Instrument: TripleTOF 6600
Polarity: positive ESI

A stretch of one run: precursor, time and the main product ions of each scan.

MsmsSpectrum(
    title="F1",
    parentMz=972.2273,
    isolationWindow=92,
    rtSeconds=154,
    ions=[(595.633,65),(671.881,69),(696.670,62),(703.733,62),(741.590,80),(763.653,65),(766.693,73),(780.465,58),(801.525,100),(808.572,67)]
)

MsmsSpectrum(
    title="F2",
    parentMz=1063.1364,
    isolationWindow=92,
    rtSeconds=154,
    ions=[(619.746,83),(722.565,75),(729.473,80),(749.560,66),(750.488,81),(752.603,71),(801.546,100),(825.473,96),(876.529,66),(881.351,66)]
)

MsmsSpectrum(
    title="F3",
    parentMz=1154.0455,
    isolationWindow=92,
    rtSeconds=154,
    ions=[(793.510,50),(800.593,43),(815.551,58),(863.613,67),(879.555,45),(904.403,69),(920.441,100),(921.598,58),(930.433,46),(1033.347,65)]
)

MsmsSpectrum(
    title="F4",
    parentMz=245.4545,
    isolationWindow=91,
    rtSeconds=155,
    ions=[(149.021,20),(207.029,36),(223.059,89),(224.062,18),(249.050,38),(267.060,100),(273.655,42),(279.154,20),(281.046,39),(289.043,15)]
)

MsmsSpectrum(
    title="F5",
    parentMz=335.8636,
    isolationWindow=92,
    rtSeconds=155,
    ions=[(281.048,100),(282.049,26),(283.044,14),(297.079,55),(298.079,16),(299.067,22),(300.121,11),(308.085,13),(347.157,7),(371.098,6)]
)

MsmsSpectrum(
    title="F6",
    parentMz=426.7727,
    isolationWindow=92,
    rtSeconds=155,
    ions=[(386.193,84),(389.156,100),(399.343,30),(402.194,38),(404.203,92),(420.197,28),(441.795,48),(442.799,34),(445.116,30),(449.790,39)]
)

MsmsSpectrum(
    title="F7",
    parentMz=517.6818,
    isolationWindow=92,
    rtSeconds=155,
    ions=[(371.793,11),(439.807,13),(441.797,100),(442.798,20),(443.818,12),(445.794,37),(446.785,13),(459.812,16),(500.843,13),(559.904,15)]
)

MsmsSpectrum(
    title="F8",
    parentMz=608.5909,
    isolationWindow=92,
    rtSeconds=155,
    ions=[(454.838,25),(454.858,23),(455.834,23),(500.847,100),(501.837,21),(502.847,23),(513.893,28),(522.702,17),(529.832,20),(559.892,43)]
)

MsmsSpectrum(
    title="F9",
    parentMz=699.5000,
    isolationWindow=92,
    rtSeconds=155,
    ions=[(461.790,56),(557.658,59),(569.822,81),(591.799,57),(593.685,58),(596.767,90),(599.643,67),(633.689,59),(639.784,60),(691.332,100)]
)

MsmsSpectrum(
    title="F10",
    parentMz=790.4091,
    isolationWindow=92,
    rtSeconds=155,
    ions=[(593.754,98),(594.730,77),(595.692,70),(626.647,79),(648.671,66),(661.545,100),(662.818,67),(668.743,67),(702.755,69),(706.608,61)]
)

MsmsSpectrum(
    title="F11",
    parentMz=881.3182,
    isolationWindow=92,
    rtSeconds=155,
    ions=[(684.590,78),(697.743,78),(701.659,96),(706.565,79),(725.732,80),(733.652,85),(740.592,81),(761.583,91),(921.995,100),(922.019,90)]
)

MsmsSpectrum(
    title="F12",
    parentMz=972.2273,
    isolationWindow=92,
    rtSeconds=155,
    ions=[(565.774,56),(573.693,57),(678.710,62),(734.644,43),(743.609,57),(746.579,58),(755.565,58),(764.640,58),(824.654,61),(852.550,100)]
)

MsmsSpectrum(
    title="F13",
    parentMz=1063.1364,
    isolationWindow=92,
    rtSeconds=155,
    ions=[(725.586,65),(758.547,76),(783.570,87),(800.591,68),(817.596,89),(838.589,100),(860.442,81),(861.571,81),(882.320,62),(919.371,84)]
)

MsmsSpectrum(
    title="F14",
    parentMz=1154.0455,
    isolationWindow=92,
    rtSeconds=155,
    ions=[(677.652,100),(769.571,85),(771.596,75),(776.631,64),(886.409,80),(908.528,69),(925.436,94),(945.478,94),(970.506,96),(1001.233,91)]
)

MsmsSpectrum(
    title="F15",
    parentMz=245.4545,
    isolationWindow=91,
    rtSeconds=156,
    ions=[(141.956,18),(149.021,20),(207.029,35),(223.062,95),(224.063,20),(249.051,34),(267.061,100),(273.655,24),(279.156,17),(281.047,37)]
)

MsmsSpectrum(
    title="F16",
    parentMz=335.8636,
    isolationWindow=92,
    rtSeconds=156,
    ions=[(281.049,100),(282.049,26),(283.045,13),(297.079,65),(298.079,18),(299.068,27),(300.124,10),(308.086,12),(346.170,17),(347.161,9)]
)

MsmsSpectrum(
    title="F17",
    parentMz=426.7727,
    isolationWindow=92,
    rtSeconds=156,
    ions=[(371.787,42),(386.194,66),(389.150,52),(404.205,100),(414.805,48),(430.883,55),(432.879,45),(441.802,57),(445.789,45),(449.784,48)]
)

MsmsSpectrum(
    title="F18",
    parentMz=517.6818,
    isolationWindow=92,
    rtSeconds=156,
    ions=[(439.803,13),(441.793,100),(442.797,42),(443.798,20),(445.790,61),(446.793,17),(449.785,18),(459.812,26),(500.842,15),(533.265,13)]
)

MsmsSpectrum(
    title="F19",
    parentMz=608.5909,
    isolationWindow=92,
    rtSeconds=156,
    ions=[(355.061,45),(454.846,35),(500.846,69),(501.863,24),(513.888,29),(514.747,26),(526.737,23),(548.711,30),(559.899,100),(560.894,37)]
)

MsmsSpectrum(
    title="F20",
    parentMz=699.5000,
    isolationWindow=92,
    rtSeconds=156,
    ions=[(510.820,11),(518.764,11),(522.844,14),(568.649,11),(605.735,12),(611.679,15),(691.338,100),(692.330,32),(713.310,19),(714.342,12)]
)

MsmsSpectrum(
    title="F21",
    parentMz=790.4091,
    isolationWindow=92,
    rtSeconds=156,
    ions=[(605.662,71),(612.643,71),(627.843,100),(634.749,56),(658.645,66),(659.520,74),(667.837,74),(671.621,62),(688.696,63),(708.556,68)]
)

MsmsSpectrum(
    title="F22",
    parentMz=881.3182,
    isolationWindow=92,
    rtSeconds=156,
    ions=[(575.510,57),(647.584,61),(661.630,100),(679.716,62),(694.520,71),(711.664,60),(756.623,58),(762.605,58),(786.529,84),(814.521,60)]
)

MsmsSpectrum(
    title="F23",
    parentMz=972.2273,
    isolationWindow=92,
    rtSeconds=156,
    ions=[(699.670,46),(711.568,60),(715.765,60),(724.629,61),(728.650,51),(736.810,41),(750.457,48),(757.671,100),(757.724,55),(819.566,50)]
)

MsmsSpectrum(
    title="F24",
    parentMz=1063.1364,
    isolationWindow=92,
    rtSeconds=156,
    ions=[(708.573,71),(716.584,72),(721.650,96),(724.627,77),(755.666,79),(756.733,98),(784.641,100),(790.756,70),(801.360,91),(882.092,80)]
)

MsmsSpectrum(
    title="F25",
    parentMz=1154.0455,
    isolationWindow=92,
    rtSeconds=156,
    ions=[(740.600,50),(749.607,100),(794.471,69),(795.586,60),(865.506,72),(873.695,63),(931.367,65),(940.521,56),(970.460,47),(1077.451,50)]
)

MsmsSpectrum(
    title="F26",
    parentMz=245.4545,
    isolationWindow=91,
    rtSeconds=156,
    ions=[(141.956,26),(149.019,23),(207.030,23),(223.060,100),(224.061,18),(249.050,30),(267.059,81),(279.157,19),(281.050,51),(289.040,15)]
)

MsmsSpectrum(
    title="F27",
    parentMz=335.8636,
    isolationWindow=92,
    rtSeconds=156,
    ions=[(131.078,17),(159.073,22),(281.049,100),(282.048,25),(297.079,57),(299.066,26),(346.173,90),(346.670,27),(347.166,29),(533.263,72)]
)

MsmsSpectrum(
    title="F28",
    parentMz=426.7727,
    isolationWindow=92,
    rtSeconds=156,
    ions=[(367.797,42),(371.798,46),(386.201,80),(388.205,52),(389.154,47),(404.208,100),(429.088,56),(441.801,68),(445.111,49),(449.785,56)]
)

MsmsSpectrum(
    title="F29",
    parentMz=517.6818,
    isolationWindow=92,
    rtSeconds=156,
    ions=[(371.794,13),(439.802,15),(440.805,12),(441.798,100),(442.798,38),(443.791,16),(445.788,40),(447.794,13),(459.808,32),(533.263,52)]
)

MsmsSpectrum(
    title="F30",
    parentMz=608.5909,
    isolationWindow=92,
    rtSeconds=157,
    ions=[(355.064,23),(482.733,24),(500.844,96),(501.841,26),(513.889,32),(514.906,27),(559.894,100),(560.891,42),(562.887,23),(625.263,24)]
)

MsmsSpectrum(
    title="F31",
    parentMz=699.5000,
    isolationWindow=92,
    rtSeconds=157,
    ions=[(611.681,5),(649.693,2),(691.335,100),(692.328,36),(693.331,6),(693.367,3),(695.299,4),(713.318,6),(714.311,4),(729.270,4)]
)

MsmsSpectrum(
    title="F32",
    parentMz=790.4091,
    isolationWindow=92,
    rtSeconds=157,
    ions=[(572.738,100),(590.660,54),(595.667,54),(609.688,55),(635.545,62),(638.700,93),(653.683,63),(685.633,64),(691.221,58),(723.679,53)]
)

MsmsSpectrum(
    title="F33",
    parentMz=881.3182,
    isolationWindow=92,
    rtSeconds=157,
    ions=[(617.596,70),(650.477,100),(681.502,66),(686.001,66),(705.500,67),(708.600,67),(738.206,99),(738.676,61),(757.445,69),(921.998,60)]
)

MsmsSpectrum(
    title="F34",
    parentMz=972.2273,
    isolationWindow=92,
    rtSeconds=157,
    ions=[(708.592,68),(743.600,70),(755.564,70),(783.908,71),(792.579,72),(797.493,100),(801.545,64),(812.580,73),(852.608,74),(916.425,69)]
)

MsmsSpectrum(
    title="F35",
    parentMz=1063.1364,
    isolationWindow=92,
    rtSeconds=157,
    ions=[(659.565,71),(720.621,84),(725.673,61),(751.433,57),(780.536,58),(806.503,59),(827.365,70),(835.562,100),(936.501,79),(947.983,53)]
)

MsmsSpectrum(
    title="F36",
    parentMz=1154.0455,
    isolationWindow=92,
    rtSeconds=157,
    ions=[(666.608,83),(775.461,100),(799.604,91),(861.394,79),(885.531,85),(900.488,86),(907.305,76),(907.542,76),(914.473,98),(935.062,88)]
)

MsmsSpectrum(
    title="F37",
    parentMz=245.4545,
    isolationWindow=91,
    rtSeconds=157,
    ions=[(141.955,22),(149.020,21),(207.028,44),(223.061,96),(224.063,22),(243.766,49),(249.050,31),(267.059,100),(279.157,22),(281.046,40)]
)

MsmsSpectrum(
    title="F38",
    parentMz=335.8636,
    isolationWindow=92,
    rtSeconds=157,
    ions=[(131.080,10),(159.073,13),(281.048,30),(297.078,19),(337.165,9),(346.171,100),(346.672,27),(347.168,19),(533.264,50),(534.264,11)]
)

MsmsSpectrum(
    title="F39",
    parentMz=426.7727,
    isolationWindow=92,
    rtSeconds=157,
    ions=[(341.014,28),(386.197,39),(388.213,100),(389.217,22),(404.201,60),(430.084,22),(441.798,26),(445.794,29),(446.231,26),(449.786,40)]
)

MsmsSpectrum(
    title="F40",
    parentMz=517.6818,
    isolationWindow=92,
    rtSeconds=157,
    ions=[(371.789,10),(439.805,14),(441.796,67),(442.800,27),(443.794,13),(445.794,27),(459.810,28),(460.809,11),(533.262,100),(534.262,29)]
)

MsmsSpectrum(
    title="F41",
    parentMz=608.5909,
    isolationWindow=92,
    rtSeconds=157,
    ions=[(355.066,51),(447.805,39),(500.843,100),(512.786,36),(537.732,36),(543.705,35),(559.892,66),(560.888,39),(604.300,62),(604.318,42)]
)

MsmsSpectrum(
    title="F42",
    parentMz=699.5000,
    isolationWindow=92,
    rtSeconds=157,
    ions=[(175.114,2),(691.336,100),(692.334,33),(693.341,6),(695.300,3),(713.316,9),(715.309,2),(729.271,2),(730.275,2),(735.294,3)]
)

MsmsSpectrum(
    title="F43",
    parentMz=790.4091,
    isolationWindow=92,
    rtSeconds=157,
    ions=[(617.557,78),(684.221,72),(684.577,82),(713.296,73),(714.249,98),(715.275,74),(721.249,91),(727.257,88),(744.285,100),(751.252,79)]
)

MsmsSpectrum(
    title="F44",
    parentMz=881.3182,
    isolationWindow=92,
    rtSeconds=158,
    ions=[(635.758,85),(641.618,85),(642.686,95),(644.627,100),(682.607,88),(707.224,90),(745.179,82),(764.714,93),(770.766,83),(791.577,84)]
)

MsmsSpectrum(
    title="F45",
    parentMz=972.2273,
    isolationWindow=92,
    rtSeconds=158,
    ions=[(659.726,65),(751.566,77),(768.674,63),(777.479,63),(817.122,73),(824.462,65),(854.550,74),(859.582,62),(862.094,100),(870.578,100)]
)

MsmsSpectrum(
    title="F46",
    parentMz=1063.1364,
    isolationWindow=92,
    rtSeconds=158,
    ions=[(774.576,100),(781.214,82),(844.162,95),(850.744,67),(854.562,86),(865.536,77),(935.365,80),(950.066,75),(981.425,61),(1003.079,62)]
)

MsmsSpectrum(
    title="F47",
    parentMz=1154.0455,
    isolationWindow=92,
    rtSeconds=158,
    ions=[(782.686,95),(817.551,81),(832.638,76),(871.403,100),(873.518,78),(879.532,89),(887.489,90),(907.750,79),(980.387,94),(988.091,89)]
)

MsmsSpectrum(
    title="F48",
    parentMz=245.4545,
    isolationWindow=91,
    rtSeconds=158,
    ions=[(141.956,19),(149.020,20),(207.030,36),(223.060,96),(224.060,20),(243.766,44),(249.048,30),(267.058,100),(279.153,21),(281.048,37)]
)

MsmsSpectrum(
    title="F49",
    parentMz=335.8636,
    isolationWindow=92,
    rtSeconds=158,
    ions=[(131.078,11),(159.073,16),(281.048,28),(297.079,16),(337.163,10),(346.171,100),(346.672,27),(347.168,24),(533.264,53),(534.264,12)]
)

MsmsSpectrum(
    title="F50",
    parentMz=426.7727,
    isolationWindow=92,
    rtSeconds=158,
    ions=[(204.095,15),(256.162,7),(386.194,10),(388.215,100),(389.217,21),(390.222,7),(404.204,14),(441.800,7),(445.116,8),(445.791,8)]
)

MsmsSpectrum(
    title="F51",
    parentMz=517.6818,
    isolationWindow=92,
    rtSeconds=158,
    ions=[(439.798,13),(441.795,81),(442.796,21),(443.795,19),(445.792,39),(447.795,9),(459.804,19),(463.805,16),(533.262,100),(534.269,28)]
)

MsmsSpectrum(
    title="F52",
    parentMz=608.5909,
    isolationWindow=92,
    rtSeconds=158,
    ions=[(454.839,17),(500.843,51),(501.873,25),(518.857,20),(544.697,17),(557.903,18),(559.895,100),(560.890,22),(604.294,34),(605.300,28)]
)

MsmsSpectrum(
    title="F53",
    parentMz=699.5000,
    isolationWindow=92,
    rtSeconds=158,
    ions=[(508.678,2),(691.333,100),(692.337,28),(692.386,3),(693.333,8),(695.291,2),(713.309,9),(715.280,2),(729.275,3),(735.298,5)]
)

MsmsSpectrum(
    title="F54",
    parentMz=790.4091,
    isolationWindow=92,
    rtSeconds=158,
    ions=[(566.786,55),(604.605,42),(625.475,39),(679.653,40),(680.562,49),(697.269,39),(721.248,100),(744.245,76),(757.697,38),(767.226,64)]
)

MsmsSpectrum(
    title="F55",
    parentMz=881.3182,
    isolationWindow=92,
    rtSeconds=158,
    ions=[(607.493,42),(622.734,56),(641.629,43),(677.669,83),(694.681,62),(711.542,100),(732.523,46),(779.249,47),(823.544,59),(922.047,46)]
)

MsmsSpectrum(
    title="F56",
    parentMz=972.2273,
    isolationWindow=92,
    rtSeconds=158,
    ions=[(752.505,100),(771.399,62),(778.638,67),(782.618,63),(785.609,71),(820.121,64),(835.087,61),(864.640,66),(875.072,62),(878.082,75)]
)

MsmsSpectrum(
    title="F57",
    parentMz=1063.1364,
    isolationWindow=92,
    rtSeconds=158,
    ions=[(616.638,77),(658.505,66),(781.582,77),(787.464,72),(852.470,100),(852.524,70),(887.001,77),(915.045,67),(931.438,73),(967.454,64)]
)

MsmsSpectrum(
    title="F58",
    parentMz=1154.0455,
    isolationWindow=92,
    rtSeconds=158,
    ions=[(835.374,100),(868.495,83),(889.606,84),(893.473,75),(902.993,71),(905.953,71),(922.463,86),(932.087,77),(1027.700,71),(1061.450,92)]
)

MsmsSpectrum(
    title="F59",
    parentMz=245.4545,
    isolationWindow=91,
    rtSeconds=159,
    ions=[(141.955,19),(207.030,35),(223.061,90),(224.061,16),(225.057,16),(243.763,26),(249.050,29),(267.059,100),(279.154,17),(281.047,40)]
)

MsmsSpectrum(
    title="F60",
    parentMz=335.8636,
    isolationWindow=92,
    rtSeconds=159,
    ions=[(131.079,11),(159.074,14),(281.049,40),(282.049,11),(297.080,25),(346.171,100),(346.673,27),(347.167,21),(533.263,47),(534.265,12)]
)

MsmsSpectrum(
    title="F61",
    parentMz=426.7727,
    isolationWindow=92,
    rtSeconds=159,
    ions=[(133.059,5),(185.126,11),(204.093,22),(256.162,7),(275.133,4),(388.215,100),(389.218,14),(404.207,5),(410.196,4),(445.114,4)]
)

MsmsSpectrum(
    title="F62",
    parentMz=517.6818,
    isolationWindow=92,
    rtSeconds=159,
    ions=[(371.787,13),(441.797,72),(441.821,20),(442.796,33),(443.798,28),(445.795,39),(446.801,15),(459.805,32),(533.265,100),(534.263,31)]
)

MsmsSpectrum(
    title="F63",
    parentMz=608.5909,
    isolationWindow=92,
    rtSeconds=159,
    ions=[(355.062,24),(496.740,25),(499.697,24),(500.846,100),(501.843,48),(502.842,32),(554.725,26),(559.895,81),(560.903,51),(604.297,32)]
)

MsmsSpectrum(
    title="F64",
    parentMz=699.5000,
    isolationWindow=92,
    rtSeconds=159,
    ions=[(548.777,3),(598.543,2),(599.717,2),(667.734,3),(691.331,100),(692.335,24),(693.341,9),(695.309,2),(713.321,9),(729.275,3)]
)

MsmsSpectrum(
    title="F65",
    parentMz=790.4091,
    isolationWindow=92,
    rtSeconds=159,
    ions=[(490.890,99),(541.674,100),(598.842,68),(611.737,68),(615.659,69),(679.258,72),(701.562,65),(713.655,66),(745.242,75),(759.237,76)]
)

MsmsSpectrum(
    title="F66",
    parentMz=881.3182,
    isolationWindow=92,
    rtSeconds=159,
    ions=[(650.801,62),(661.758,55),(679.609,63),(693.473,56),(710.569,100),(729.180,87),(738.683,66),(739.777,58),(745.504,55),(777.451,67)]
)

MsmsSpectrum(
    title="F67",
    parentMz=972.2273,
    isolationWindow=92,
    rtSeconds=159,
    ions=[(609.669,51),(698.577,54),(717.658,66),(735.520,100),(752.719,56),(768.490,68),(817.090,59),(817.458,55),(847.471,56),(865.523,64)]
)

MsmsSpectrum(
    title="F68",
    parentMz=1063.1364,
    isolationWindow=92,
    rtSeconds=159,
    ions=[(680.591,58),(682.648,48),(757.556,71),(793.462,62),(817.439,49),(831.598,57),(848.367,50),(849.567,100),(923.779,60),(977.429,77)]
)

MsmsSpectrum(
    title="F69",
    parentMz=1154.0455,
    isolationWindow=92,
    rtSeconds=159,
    ions=[(694.699,60),(762.494,75),(787.512,77),(812.864,78),(832.632,52),(833.525,57),(885.474,72),(898.856,100),(900.420,68),(953.336,56)]
)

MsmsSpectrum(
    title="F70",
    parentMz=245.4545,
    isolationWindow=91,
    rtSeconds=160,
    ions=[(141.956,20),(149.020,23),(207.031,38),(217.104,20),(223.061,100),(224.062,24),(249.050,31),(267.060,91),(279.156,30),(281.050,42)]
)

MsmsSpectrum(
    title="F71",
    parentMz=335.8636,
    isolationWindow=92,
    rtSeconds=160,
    ions=[(159.073,14),(281.048,82),(282.048,19),(297.079,57),(298.082,18),(299.067,21),(346.172,100),(346.672,30),(347.168,22),(533.264,48)]
)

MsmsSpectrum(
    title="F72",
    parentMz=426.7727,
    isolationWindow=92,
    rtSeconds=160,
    ions=[(133.058,5),(185.124,11),(204.095,24),(256.163,13),(275.131,4),(386.195,4),(388.216,100),(389.219,18),(404.202,5),(410.195,3)]
)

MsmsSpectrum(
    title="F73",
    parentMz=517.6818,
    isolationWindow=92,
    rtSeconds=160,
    ions=[(439.802,24),(441.793,100),(442.795,52),(443.797,36),(444.801,15),(445.789,67),(459.804,15),(460.806,17),(463.796,16),(533.263,51)]
)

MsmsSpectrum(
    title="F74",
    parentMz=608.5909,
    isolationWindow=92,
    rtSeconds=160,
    ions=[(355.061,51),(454.844,35),(498.730,40),(500.843,79),(501.841,42),(513.890,45),(534.765,42),(559.894,100),(560.887,40),(585.778,45)]
)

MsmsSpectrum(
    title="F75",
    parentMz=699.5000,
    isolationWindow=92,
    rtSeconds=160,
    ions=[(514.671,3),(516.074,3),(623.704,4),(691.332,100),(692.337,25),(693.339,8),(695.323,10),(699.288,3),(713.338,6),(729.284,3)]
)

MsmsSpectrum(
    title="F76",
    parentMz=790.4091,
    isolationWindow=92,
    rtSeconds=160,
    ions=[(589.671,41),(599.769,51),(618.597,42),(624.673,49),(642.627,100),(683.547,44),(705.684,45),(745.263,46),(745.509,41),(748.371,41)]
)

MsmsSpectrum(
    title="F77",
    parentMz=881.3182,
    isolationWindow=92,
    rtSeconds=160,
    ions=[(652.745,62),(669.560,80),(702.572,82),(703.108,53),(704.520,53),(705.531,53),(706.538,59),(706.643,100),(729.569,54),(736.568,54)]
)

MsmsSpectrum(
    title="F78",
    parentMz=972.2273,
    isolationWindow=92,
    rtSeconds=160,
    ions=[(746.612,98),(767.569,88),(776.747,89),(778.592,89),(780.682,89),(780.841,100),(786.622,89),(787.548,89),(792.514,90),(809.574,91)]
)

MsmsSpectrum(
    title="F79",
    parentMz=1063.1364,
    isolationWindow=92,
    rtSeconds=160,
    ions=[(752.612,54),(757.702,72),(794.567,74),(806.639,56),(855.488,53),(870.358,97),(915.784,50),(933.624,100),(941.423,80),(998.158,52)]
)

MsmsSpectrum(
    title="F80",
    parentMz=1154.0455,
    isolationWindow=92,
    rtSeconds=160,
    ions=[(787.598,70),(794.633,70),(799.627,80),(827.594,92),(872.469,73),(894.498,74),(901.484,64),(963.352,88),(964.464,88),(981.388,100)]
)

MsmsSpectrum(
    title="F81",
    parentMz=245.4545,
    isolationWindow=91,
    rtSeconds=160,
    ions=[(149.021,20),(205.082,19),(207.029,37),(217.105,20),(223.060,100),(224.061,18),(249.050,32),(267.059,77),(279.158,30),(281.047,47)]
)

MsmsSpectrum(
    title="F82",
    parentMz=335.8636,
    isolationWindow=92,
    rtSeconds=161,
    ions=[(281.047,100),(282.049,25),(283.045,15),(297.081,67),(298.094,33),(299.069,22),(308.087,12),(346.172,38),(371.097,9),(533.264,20)]
)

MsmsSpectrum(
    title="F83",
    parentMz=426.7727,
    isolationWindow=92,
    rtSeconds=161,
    ions=[(133.057,8),(185.125,15),(204.095,27),(256.163,13),(275.131,5),(386.194,5),(388.216,100),(389.215,20),(404.211,8),(441.800,4)]
)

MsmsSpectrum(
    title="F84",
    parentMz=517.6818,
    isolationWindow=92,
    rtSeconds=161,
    ions=[(281.049,10),(371.795,10),(439.799,9),(441.798,100),(442.798,32),(443.795,16),(445.789,39),(446.797,13),(459.803,22),(533.259,12)]
)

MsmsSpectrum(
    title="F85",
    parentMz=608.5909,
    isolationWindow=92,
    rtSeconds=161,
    ions=[(355.068,39),(454.829,28),(454.858,24),(500.842,61),(501.845,37),(514.884,26),(558.871,22),(559.890,100),(560.884,40),(604.305,25)]
)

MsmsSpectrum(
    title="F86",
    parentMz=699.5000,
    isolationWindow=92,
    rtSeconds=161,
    ions=[(461.798,14),(520.752,19),(530.655,17),(539.662,14),(561.799,13),(597.648,15),(691.334,100),(691.367,15),(692.360,28),(713.306,14)]
)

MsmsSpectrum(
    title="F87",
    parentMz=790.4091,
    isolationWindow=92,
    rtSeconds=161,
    ions=[(537.820,86),(557.712,100),(566.627,92),(578.860,76),(618.526,79),(633.584,80),(648.715,94),(657.640,72),(697.558,75),(737.305,86)]
)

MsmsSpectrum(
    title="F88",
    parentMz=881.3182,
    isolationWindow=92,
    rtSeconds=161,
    ions=[(521.730,80),(613.592,77),(659.633,100),(689.551,82),(700.657,72),(702.561,72),(727.694,84),(735.468,79),(773.616,87),(807.643,83)]
)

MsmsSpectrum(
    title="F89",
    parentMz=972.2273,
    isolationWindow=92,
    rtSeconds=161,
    ions=[(441.797,100),(645.536,56),(686.826,40),(711.493,41),(724.504,48),(767.715,42),(773.436,61),(776.572,43),(781.489,43),(866.435,50)]
)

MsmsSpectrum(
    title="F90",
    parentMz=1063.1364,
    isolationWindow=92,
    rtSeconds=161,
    ions=[(441.799,100),(442.794,49),(684.785,58),(689.648,52),(764.423,92),(785.719,56),(786.438,50),(823.501,57),(830.471,57),(838.481,58)]
)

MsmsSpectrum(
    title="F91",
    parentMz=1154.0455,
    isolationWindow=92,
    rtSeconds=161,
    ions=[(441.794,100),(790.540,52),(826.529,41),(828.391,41),(853.467,46),(872.382,47),(890.374,42),(944.344,49),(967.417,41),(988.421,44)]
)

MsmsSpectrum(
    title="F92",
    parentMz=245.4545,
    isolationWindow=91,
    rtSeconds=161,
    ions=[(141.956,51),(149.021,25),(182.959,26),(207.029,42),(219.130,81),(223.061,100),(246.858,23),(249.049,37),(267.060,95),(281.047,49)]
)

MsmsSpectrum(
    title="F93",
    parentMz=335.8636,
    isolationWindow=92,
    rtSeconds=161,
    ions=[(281.048,100),(282.049,25),(283.046,15),(297.079,64),(298.105,63),(299.070,25),(299.107,7),(308.086,13),(346.168,12),(355.064,8)]
)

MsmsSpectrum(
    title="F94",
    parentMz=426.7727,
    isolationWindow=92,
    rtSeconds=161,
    ions=[(185.124,12),(204.095,18),(256.161,9),(386.195,9),(388.213,100),(389.216,20),(404.207,13),(441.797,34),(442.799,15),(449.778,11)]
)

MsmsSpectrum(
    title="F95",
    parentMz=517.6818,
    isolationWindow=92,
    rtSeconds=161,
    ions=[(371.788,6),(439.802,13),(441.796,100),(442.801,39),(443.799,19),(444.800,5),(445.794,12),(459.807,24),(460.812,9),(500.842,7)]
)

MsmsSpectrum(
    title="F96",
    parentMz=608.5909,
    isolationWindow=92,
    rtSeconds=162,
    ions=[(441.799,75),(442.794,35),(454.841,46),(455.834,21),(500.843,100),(501.841,40),(554.718,21),(559.892,100),(559.920,42),(560.894,46)]
)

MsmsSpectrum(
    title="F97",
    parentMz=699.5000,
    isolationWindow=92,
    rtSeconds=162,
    ions=[(441.800,71),(531.679,35),(540.659,37),(573.686,39),(582.163,37),(598.791,49),(624.702,35),(642.676,52),(673.660,33),(691.343,100)]
)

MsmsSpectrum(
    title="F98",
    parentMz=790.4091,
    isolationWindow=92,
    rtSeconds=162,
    ions=[(441.795,86),(442.807,70),(579.612,89),(587.667,83),(593.685,100),(611.673,92),(634.665,73),(637.694,74),(696.555,73),(711.583,99)]
)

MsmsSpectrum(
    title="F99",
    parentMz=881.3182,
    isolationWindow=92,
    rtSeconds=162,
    ions=[(441.795,100),(539.683,47),(549.636,43),(671.579,47),(706.608,49),(709.592,44),(718.557,44),(727.586,96),(739.623,45),(922.005,61)]
)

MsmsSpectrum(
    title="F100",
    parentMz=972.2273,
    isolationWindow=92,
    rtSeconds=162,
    ions=[(441.796,100),(633.590,78),(680.653,67),(730.713,73),(756.499,71),(775.785,79),(805.519,95),(810.591,88),(813.809,73),(825.494,67)]
)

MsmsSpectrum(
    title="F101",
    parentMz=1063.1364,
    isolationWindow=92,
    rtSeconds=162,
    ions=[(642.595,94),(704.640,73),(739.568,75),(771.562,99),(784.564,100),(789.708,69),(833.469,71),(835.741,71),(837.573,72),(859.463,72)]
)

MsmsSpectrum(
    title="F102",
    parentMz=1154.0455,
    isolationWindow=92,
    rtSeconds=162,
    ions=[(811.755,83),(836.531,75),(842.442,84),(844.503,75),(861.503,85),(870.417,86),(874.642,76),(894.148,87),(921.443,88),(958.405,100)]
)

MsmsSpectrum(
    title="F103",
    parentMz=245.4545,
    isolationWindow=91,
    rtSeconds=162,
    ions=[(132.100,10),(141.956,10),(207.030,13),(219.132,100),(220.133,10),(223.062,30),(267.060,31),(281.048,14),(286.917,37),(287.166,22)]
)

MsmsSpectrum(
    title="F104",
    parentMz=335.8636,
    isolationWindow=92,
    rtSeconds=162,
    ions=[(281.049,100),(282.049,28),(283.047,17),(297.080,67),(298.106,72),(299.069,27),(308.087,13),(346.170,10),(382.221,49),(382.549,25)]
)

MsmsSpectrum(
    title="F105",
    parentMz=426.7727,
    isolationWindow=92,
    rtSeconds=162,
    ions=[(204.093,21),(386.197,28),(388.217,100),(389.221,25),(404.208,31),(413.807,20),(441.798,55),(442.799,22),(445.788,20),(449.790,23)]
)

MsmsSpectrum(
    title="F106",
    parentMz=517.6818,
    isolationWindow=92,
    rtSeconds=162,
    ions=[(371.792,8),(439.802,14),(441.797,100),(442.799,42),(443.797,22),(445.794,18),(459.806,23),(460.803,11),(463.810,6),(477.817,6)]
)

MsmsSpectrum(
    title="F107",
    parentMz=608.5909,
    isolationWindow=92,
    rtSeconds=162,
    ions=[(441.796,22),(454.838,17),(500.846,50),(501.847,22),(554.729,20),(559.892,44),(560.904,35),(572.827,100),(573.315,23),(573.340,24)]
)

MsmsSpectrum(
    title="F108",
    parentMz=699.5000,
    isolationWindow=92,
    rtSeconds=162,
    ions=[(441.800,41),(513.731,40),(570.731,42),(601.681,43),(610.772,42),(614.650,40),(639.659,47),(642.732,43),(691.338,100),(692.343,58)]
)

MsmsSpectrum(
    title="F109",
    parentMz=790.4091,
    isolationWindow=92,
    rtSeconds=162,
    ions=[(556.623,63),(593.666,95),(595.664,89),(635.583,86),(640.645,77),(658.695,97),(661.728,100),(667.737,63),(674.666,69),(718.690,88)]
)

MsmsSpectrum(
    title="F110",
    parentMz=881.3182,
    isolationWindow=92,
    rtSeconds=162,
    ions=[(653.584,79),(661.612,67),(681.675,75),(689.550,69),(690.546,100),(708.464,98),(722.636,80),(752.610,65),(754.610,95),(776.373,80)]
)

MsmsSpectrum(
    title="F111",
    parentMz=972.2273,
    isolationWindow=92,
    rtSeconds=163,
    ions=[(734.622,85),(766.540,69),(782.309,63),(784.629,81),(805.452,64),(811.499,64),(814.544,100),(825.460,75),(843.489,87),(852.482,66)]
)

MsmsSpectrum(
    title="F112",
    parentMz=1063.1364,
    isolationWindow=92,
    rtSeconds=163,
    ions=[(691.814,63),(794.458,61),(846.506,56),(863.507,56),(884.464,64),(885.634,64),(890.443,53),(895.466,100),(923.473,65),(936.673,51)]
)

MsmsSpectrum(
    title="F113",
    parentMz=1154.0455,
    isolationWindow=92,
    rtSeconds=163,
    ions=[(597.359,47),(771.435,49),(874.577,43),(939.560,45),(1144.625,72),(1144.673,74),(1145.690,45),(1166.618,100),(1167.657,50),(1168.640,43)]
)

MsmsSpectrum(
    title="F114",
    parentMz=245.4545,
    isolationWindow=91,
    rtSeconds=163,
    ions=[(132.099,5),(136.073,9),(207.029,5),(219.133,50),(223.061,9),(267.060,8),(281.048,5),(286.917,100),(287.168,49),(287.419,16)]
)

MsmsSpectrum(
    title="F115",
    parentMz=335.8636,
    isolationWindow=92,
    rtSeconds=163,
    ions=[(136.073,8),(281.049,20),(282.049,5),(297.080,15),(298.105,13),(299.070,5),(382.220,100),(382.555,55),(382.889,17),(383.222,5)]
)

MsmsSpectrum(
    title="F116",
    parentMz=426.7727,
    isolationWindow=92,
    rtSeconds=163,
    ions=[(136.072,54),(383.217,65),(386.193,49),(388.213,75),(394.871,100),(395.198,58),(399.851,34),(400.194,56),(404.207,43),(441.798,44)]
)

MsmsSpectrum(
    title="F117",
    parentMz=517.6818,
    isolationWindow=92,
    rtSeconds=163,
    ions=[(371.792,11),(439.803,14),(441.799,100),(442.799,37),(443.799,21),(445.794,26),(446.789,11),(459.809,23),(460.804,9),(500.850,9)]
)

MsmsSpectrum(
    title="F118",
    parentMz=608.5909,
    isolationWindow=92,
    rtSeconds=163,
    ions=[(572.827,100),(573.327,60),(573.825,16),(583.807,9),(584.319,8),(591.802,17),(592.302,7),(597.369,13),(599.782,8),(602.787,5)]
)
